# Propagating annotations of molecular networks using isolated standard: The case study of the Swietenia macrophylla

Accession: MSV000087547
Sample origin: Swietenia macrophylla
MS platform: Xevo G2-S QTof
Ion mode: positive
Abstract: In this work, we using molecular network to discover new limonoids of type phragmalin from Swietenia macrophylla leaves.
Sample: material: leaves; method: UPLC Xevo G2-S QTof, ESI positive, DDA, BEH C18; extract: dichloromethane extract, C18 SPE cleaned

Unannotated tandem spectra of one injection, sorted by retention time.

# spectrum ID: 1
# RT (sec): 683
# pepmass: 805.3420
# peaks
[451.136, 69] [437.159, 43] [423.145, 53]
[411.142, 67] [409.124, 100] [405.136, 53]
[395.148, 44] [391.111, 48] [383.144, 59]
[377.136, 54] [365.141, 52] [363.125, 58]
[359.128, 53] [349.142, 55] [347.124, 68]
[345.108, 50] [337.141, 81] [335.124, 54]
[333.143, 46] [333.111, 54] [331.131, 63]
[321.109, 42] [319.132, 63] [317.109, 54]
[305.116, 66] [295.130, 45] [289.117, 57]
[277.117, 60]
//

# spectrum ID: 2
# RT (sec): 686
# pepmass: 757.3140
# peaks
[719.290, 21] [555.187, 7] [537.177, 12]
[509.181, 4] [495.167, 6] [477.155, 13]
[463.135, 6] [459.142, 8] [449.156, 12]
[445.127, 14] [435.137, 7] [433.156, 8]
[421.164, 12] [417.131, 19] [407.145, 7]
[399.124, 10] [389.136, 11] [382.132, 14]
[381.131, 100] [371.128, 8] [357.112, 5]
[353.133, 7] [349.104, 13] [339.120, 7]
[321.109, 17] [307.093, 4] [279.102, 6]
[275.100, 6]
//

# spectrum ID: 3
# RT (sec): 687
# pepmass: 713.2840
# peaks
[479.170, 23] [402.141, 21] [401.136, 41]
[373.144, 61] [365.138, 28] [359.128, 40]
[355.158, 23] [355.126, 25] [345.149, 36]
[341.109, 21] [337.140, 75] [331.130, 36]
[327.135, 27] [323.125, 40] [315.135, 21]
[313.123, 26] [309.145, 31] [305.115, 96]
[303.135, 25] [291.099, 22] [289.120, 26]
[278.124, 21] [277.121, 100] [263.105, 45]
[259.111, 22] [253.122, 37] [249.125, 44]
[235.110, 20]
//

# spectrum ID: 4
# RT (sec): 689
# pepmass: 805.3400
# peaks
[764.269, 22] [763.254, 26] [713.289, 26]
[543.184, 29] [529.167, 19] [525.173, 25]
[512.160, 32] [511.162, 100] [497.175, 29]
[493.158, 20] [483.161, 48] [479.132, 25]
[469.149, 21] [465.152, 50] [451.140, 66]
[441.153, 22] [437.154, 22] [433.131, 28]
[423.141, 36] [415.122, 19] [412.146, 21]
[411.142, 44] [409.160, 22] [409.129, 27]
[407.145, 21] [405.131, 30] [365.140, 24]
[335.113, 19]
//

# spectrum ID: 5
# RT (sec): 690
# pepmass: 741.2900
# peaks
[461.155, 38] [419.152, 21] [401.138, 24]
[383.148, 31] [383.125, 17] [373.143, 25]
[365.135, 42] [357.149, 21] [355.152, 22]
[355.131, 26] [347.122, 19] [345.143, 24]
[337.142, 56] [333.109, 23] [331.129, 20]
[327.131, 17] [323.125, 43] [319.127, 20]
[306.117, 19] [305.115, 93] [303.134, 19]
[295.127, 42] [287.107, 16] [278.125, 16]
[277.120, 100] [263.104, 38] [259.103, 22]
[249.126, 28]
//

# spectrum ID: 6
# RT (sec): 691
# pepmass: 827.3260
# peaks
[347.123, 71] [335.125, 54] [333.111, 45]
[331.134, 47] [323.125, 51] [321.114, 42]
[319.134, 50] [317.115, 85] [309.112, 44]
[307.129, 69] [305.115, 100] [303.135, 40]
[295.127, 50] [291.135, 45] [289.121, 79]
[287.106, 49] [281.117, 71] [277.121, 97]
[275.103, 45] [273.123, 55] [267.099, 43]
[263.105, 63] [249.128, 69] [239.104, 43]
[235.109, 53] [227.067, 46] [223.109, 44]
[175.076, 39]
//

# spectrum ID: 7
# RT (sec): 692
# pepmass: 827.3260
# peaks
[827.317, 100] [810.309, 3] [809.305, 10]
[767.294, 1] [749.283, 1] [735.266, 1]
[725.248, 1] [665.229, 1] [603.207, 1]
[511.159, 1]
//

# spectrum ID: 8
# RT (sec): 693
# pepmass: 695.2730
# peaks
[479.166, 49] [462.156, 22] [461.159, 100]
[443.144, 24] [433.163, 54] [419.147, 38]
[415.152, 32] [402.142, 39] [401.136, 79]
[391.154, 35] [383.149, 43] [383.132, 39]
[373.142, 70] [365.137, 63] [359.134, 30]
[355.153, 21] [355.131, 23] [347.125, 31]
[338.140, 22] [337.143, 86] [337.117, 18]
[333.113, 23] [331.134, 19] [323.122, 27]
[305.118, 52] [295.131, 19] [291.101, 20]
[277.120, 32]
//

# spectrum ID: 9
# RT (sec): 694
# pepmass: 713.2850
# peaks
[461.163, 27] [419.147, 33] [401.132, 42]
[383.152, 31] [383.129, 29] [373.136, 46]
[365.134, 33] [359.126, 28] [345.147, 45]
[341.114, 28] [337.139, 54] [331.129, 52]
[323.122, 28] [309.146, 29] [306.119, 21]
[305.111, 66] [295.131, 24] [291.099, 22]
[289.127, 20] [281.116, 29] [279.100, 22]
[277.122, 100] [275.111, 20] [267.135, 24]
[263.105, 34] [253.115, 26] [249.124, 29]
[249.089, 26]
//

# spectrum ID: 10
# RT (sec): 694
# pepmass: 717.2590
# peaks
[355.131, 6] [341.116, 7] [331.128, 8]
[313.121, 10] [305.113, 15] [303.137, 5]
[299.140, 6] [291.098, 8] [289.118, 6]
[287.107, 10] [277.119, 23] [273.090, 9]
[264.108, 8] [263.105, 34] [261.122, 10]
[260.114, 15] [259.109, 100] [257.116, 6]
[249.124, 8] [249.089, 8] [247.110, 9]
[246.100, 9] [245.094, 22] [235.108, 11]
[233.130, 9] [233.092, 6] [231.112, 13]
[105.032, 9]
//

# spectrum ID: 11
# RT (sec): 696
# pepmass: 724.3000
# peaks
[724.299, 22] [587.229, 9] [552.231, 5]
[551.228, 25] [511.223, 2] [510.220, 26]
[509.217, 100] [491.206, 3] [430.193, 5]
[429.190, 36] [369.168, 5]
//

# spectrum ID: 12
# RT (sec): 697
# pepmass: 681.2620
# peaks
[479.169, 51] [461.162, 36] [461.144, 16]
[447.146, 16] [443.147, 19] [433.164, 50]
[419.151, 28] [415.149, 22] [401.146, 18]
[401.134, 40] [383.148, 100] [383.126, 35]
[373.139, 35] [365.139, 36] [359.124, 21]
[355.153, 33] [355.131, 42] [347.125, 32]
[345.148, 17] [341.115, 15] [337.144, 35]
[319.132, 30] [306.112, 20] [305.116, 64]
[291.099, 30] [277.121, 25] [259.109, 25]
[257.076, 15]
//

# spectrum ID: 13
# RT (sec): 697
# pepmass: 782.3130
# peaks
[567.222, 36] [445.184, 22] [427.173, 36]
[403.170, 16] [385.163, 42] [368.157, 9]
[367.152, 43] [353.136, 38] [349.141, 11]
[339.157, 24] [336.130, 12] [335.126, 100]
[325.142, 22] [321.147, 16] [317.113, 20]
[307.130, 52] [297.148, 10] [291.134, 9]
[289.121, 19] [279.135, 38] [261.125, 15]
[251.140, 11] [242.087, 9] [241.083, 95]
[213.089, 11] [195.099, 33] [163.073, 13]
[155.066, 8]
//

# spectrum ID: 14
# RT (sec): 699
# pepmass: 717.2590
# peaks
[717.257, 100] [661.228, 2] [643.220, 2]
[601.207, 4] [584.199, 2] [583.197, 9]
[565.186, 3] [555.203, 2] [539.205, 3]
[521.182, 3] [506.188, 3] [505.184, 17]
[503.168, 3] [488.178, 4] [487.174, 20]
[462.163, 2] [461.158, 11] [459.179, 6]
[443.148, 6] [433.163, 3] [415.153, 4]
[401.135, 2] [383.147, 2] [365.136, 11]
[347.125, 4] [319.131, 4] [305.115, 3]
[291.100, 2]
//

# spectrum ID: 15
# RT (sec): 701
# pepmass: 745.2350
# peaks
[745.229, 100] [686.201, 10] [685.207, 22]
[443.149, 8] [419.143, 12] [415.150, 12]
[387.144, 9] [373.140, 17] [359.116, 8]
[355.133, 18] [345.153, 9] [345.139, 10]
[343.129, 9] [342.122, 9] [337.142, 15]
[331.129, 17] [329.151, 15] [327.139, 16]
[327.101, 10] [319.127, 8] [313.120, 23]
[305.112, 10] [299.141, 8] [287.132, 8]
[284.119, 8] [277.117, 8] [263.109, 8]
[155.083, 8]
//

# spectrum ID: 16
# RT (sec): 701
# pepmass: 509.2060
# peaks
[249.124, 85] [248.118, 36] [234.099, 33]
[225.125, 24] [221.132, 40] [221.124, 40]
[220.122, 51] [215.088, 31] [211.108, 30]
[209.094, 44] [208.118, 27] [207.115, 42]
[206.106, 100] [206.097, 44] [205.099, 31]
[193.099, 35] [192.090, 34] [191.083, 28]
[190.077, 24] [185.091, 26] [179.080, 24]
[178.076, 33] [165.066, 63] [157.099, 25]
[154.075, 24] [153.067, 58] [152.060, 26]
[141.068, 51]
//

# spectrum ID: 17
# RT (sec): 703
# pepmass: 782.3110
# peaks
[782.305, 13] [645.234, 4] [610.239, 3]
[609.234, 15] [568.226, 19] [567.223, 100]
[488.199, 2] [487.195, 16]
//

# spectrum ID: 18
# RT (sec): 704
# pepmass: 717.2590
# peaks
[584.201, 17] [505.182, 24] [487.174, 70]
[461.159, 30] [459.179, 100] [443.151, 26]
[433.160, 24] [415.150, 30] [401.139, 26]
[387.156, 18] [383.148, 64] [383.126, 24]
[373.138, 23] [369.108, 19] [365.137, 19]
[355.152, 45] [355.131, 17] [347.126, 70]
[341.113, 18] [337.139, 23] [320.134, 19]
[319.130, 90] [305.125, 29] [305.115, 74]
[291.099, 61] [287.102, 25] [259.108, 64]
[105.032, 18]
//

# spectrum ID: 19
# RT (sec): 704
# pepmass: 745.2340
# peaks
[745.227, 100] [433.168, 20] [419.149, 16]
[401.137, 35] [387.158, 15] [373.143, 34]
[359.129, 16] [357.145, 15] [355.139, 15]
[355.123, 20] [345.144, 17] [342.120, 18]
[331.131, 47] [331.120, 17] [327.135, 36]
[319.132, 16] [315.137, 24] [313.119, 34]
[309.129, 15] [305.114, 19] [301.155, 15]
[299.144, 17] [295.132, 17] [285.122, 15]
[277.119, 56] [263.103, 21] [259.106, 17]
[235.109, 15]
//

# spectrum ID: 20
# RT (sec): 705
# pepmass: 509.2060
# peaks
[277.119, 44] [263.140, 31] [262.096, 46]
[249.128, 74] [234.103, 45] [233.094, 39]
[224.106, 28] [221.129, 90] [220.123, 85]
[219.077, 48] [213.085, 39] [209.091, 42]
[207.111, 50] [206.105, 100] [205.100, 58]
[192.089, 67] [191.082, 68] [185.093, 64]
[179.084, 58] [178.075, 72] [170.070, 29]
[169.059, 35] [167.083, 51] [166.070, 46]
[165.069, 98] [154.076, 45] [153.065, 34]
[141.068, 59]
//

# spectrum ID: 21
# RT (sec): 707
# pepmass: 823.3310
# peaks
[583.186, 26] [565.188, 33] [479.168, 46]
[462.162, 29] [461.156, 83] [447.146, 26]
[433.164, 100] [429.138, 26] [419.146, 51]
[415.141, 27] [401.136, 76] [391.152, 55]
[387.154, 34] [383.140, 26] [383.123, 32]
[373.143, 97] [359.129, 51] [357.145, 32]
[355.135, 50] [345.147, 33] [341.115, 45]
[337.143, 27] [327.136, 38] [323.130, 34]
[313.118, 30] [295.130, 59] [277.117, 35]
[251.100, 26]
//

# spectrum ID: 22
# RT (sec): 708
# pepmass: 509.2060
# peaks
[263.105, 21] [262.096, 25] [250.126, 32]
[249.125, 46] [235.113, 25] [235.103, 22]
[221.131, 73] [221.094, 34] [220.118, 41]
[215.083, 29] [207.127, 25] [207.107, 47]
[206.106, 100] [205.096, 37] [202.071, 22]
[196.124, 26] [193.102, 41] [193.090, 24]
[179.079, 25] [178.071, 28] [167.079, 21]
[165.065, 47] [155.084, 25] [153.068, 41]
[152.060, 21] [143.080, 24] [141.067, 48]
[129.069, 26]
//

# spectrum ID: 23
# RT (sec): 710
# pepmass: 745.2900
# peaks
[745.294, 44] [662.240, 20] [662.220, 10]
[661.227, 57] [661.196, 8] [602.212, 14]
[601.206, 100] [583.197, 13] [557.216, 9]
[539.189, 22] [522.185, 12] [521.179, 35]
[493.181, 14] [487.180, 23] [479.169, 47]
[462.163, 8] [461.158, 42] [451.169, 9]
[434.164, 12] [433.164, 44] [419.147, 30]
[415.152, 16] [405.168, 10] [401.139, 8]
[391.157, 10] [389.172, 9] [365.138, 15]
[337.142, 17]
//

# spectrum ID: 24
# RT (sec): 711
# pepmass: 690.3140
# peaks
[543.218, 4] [484.209, 4] [483.200, 33]
[476.233, 17] [475.231, 100] [465.190, 3]
[451.172, 3] [430.197, 7] [430.182, 3]
[429.189, 48] [388.178, 5] [387.179, 24]
[370.170, 11] [369.167, 61] [359.185, 5]
[352.160, 3] [351.158, 15] [337.143, 5]
[327.121, 4] [319.130, 4] [309.146, 7]
[291.134, 7] [278.122, 3] [277.119, 12]
[241.084, 4] [231.099, 3] [197.114, 7]
[173.057, 5]
//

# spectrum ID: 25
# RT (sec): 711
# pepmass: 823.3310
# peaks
[583.196, 29] [583.173, 46] [565.180, 33]
[539.198, 24] [499.186, 28] [487.164, 40]
[465.149, 24] [461.159, 53] [433.161, 100]
[419.152, 34] [405.132, 32] [401.134, 67]
[391.150, 66] [383.124, 28] [377.138, 33]
[373.138, 27] [359.127, 37] [341.121, 33]
[339.156, 30] [331.133, 45] [325.106, 33]
[305.121, 30] [295.127, 47] [277.118, 30]
[261.121, 26] [223.099, 31] [199.100, 26]
[105.029, 29]
//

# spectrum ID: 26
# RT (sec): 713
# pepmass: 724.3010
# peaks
[724.296, 14] [587.232, 6] [552.228, 4]
[551.228, 16] [510.220, 18] [509.216, 100]
[491.206, 4] [463.205, 2] [430.191, 5]
[429.187, 25] [369.167, 7]
//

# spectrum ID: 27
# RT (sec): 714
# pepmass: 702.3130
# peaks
[488.235, 19] [487.231, 100] [484.206, 2]
[483.200, 8] [451.170, 2] [430.195, 9]
[430.181, 2] [429.188, 53] [415.149, 5]
[388.179, 4] [387.177, 25] [370.168, 8]
[369.167, 50] [352.161, 2] [351.153, 9]
[337.139, 6] [327.127, 2] [319.129, 6]
[309.146, 5] [295.118, 2] [291.134, 4]
[277.120, 8] [241.082, 3] [197.116, 5]
[173.056, 4]
//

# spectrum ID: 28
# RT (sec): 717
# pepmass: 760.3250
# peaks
[760.319, 31] [588.251, 6] [587.248, 27]
[546.241, 15] [545.238, 100] [541.206, 2]
[527.228, 2] [488.197, 8] [487.195, 53]
[481.183, 2]
//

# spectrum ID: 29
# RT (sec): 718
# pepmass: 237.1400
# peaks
[221.098, 12] [219.119, 8] [208.111, 30]
[207.114, 67] [207.104, 22] [207.081, 16]
[193.125, 9] [193.100, 31] [193.091, 20]
[192.089, 100] [191.084, 30] [191.075, 17]
[183.073, 14] [181.085, 9] [179.090, 19]
[179.078, 17] [178.078, 49] [178.068, 16]
[177.071, 7] [165.048, 8] [163.048, 8]
[153.062, 8] [152.054, 18] [142.072, 8]
[135.081, 8] [132.900, 7] [127.051, 8]
[116.041, 9]
//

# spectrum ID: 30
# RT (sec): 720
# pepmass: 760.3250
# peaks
[760.320, 40] [588.252, 5] [587.249, 31]
[546.241, 16] [545.238, 100] [488.198, 7]
[487.195, 55]
//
